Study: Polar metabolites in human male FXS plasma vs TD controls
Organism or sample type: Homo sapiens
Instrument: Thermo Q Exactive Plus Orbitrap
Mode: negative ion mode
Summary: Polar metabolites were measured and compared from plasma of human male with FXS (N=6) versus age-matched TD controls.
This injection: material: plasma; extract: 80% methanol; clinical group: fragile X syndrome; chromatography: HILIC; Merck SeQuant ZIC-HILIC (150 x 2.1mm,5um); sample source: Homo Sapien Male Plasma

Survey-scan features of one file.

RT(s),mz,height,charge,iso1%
309,292.140,1.2e5,1,10
309,266.090,7.3e4,-,-
309,220.101,6.7e4,-,-
311,221.012,3.4e5,-,-
311,146.045,2.2e5,-,-
311,82.945,1.2e5,-,-
312,93.033,6.8e5,-,-
312,194.045,4.1e5,-,-
312,164.082,3.3e5,-,-
312,117.020,2.7e5,-,-
312,176.046,2.3e5,-,-
312,205.073,2.2e5,-,-
312,223.073,1.8e5,-,-
312,117.045,1.7e5,-,-
312,136.014,1.6e5,-,-
312,108.032,1.6e5,-,-
312,107.049,1.6e5,-,-
312,213.078,1.5e5,-,-
312,137.071,1.4e5,-,-
312,92.032,1.4e5,-,-
312,125.071,1.4e5,-,-
312,207.077,1.4e5,-,-
312,220.083,1.2e5,-,-
312,153.066,1.1e5,-,-
312,140.034,1.1e5,-,-
312,122.054,1.0e5,-,-
312,227.068,1.0e5,-,-
312,212.057,1.0e5,-,-
312,150.041,9.0e4,-,-
312,244.120,8.9e4,-,-
312,174.022,8.8e4,-,-
312,185.056,8.0e4,-,-
312,168.049,8.0e4,-,-
314,230.049,1.4e5,-,-
314,172.051,1.4e5,-,-
314,146.060,1.1e5,-,-
314,391.909,1.0e5,-,-
314,104.042,8.5e4,-,-
314,304.053,2.8e5,-,-
315,89.020,3.7e5,-,-
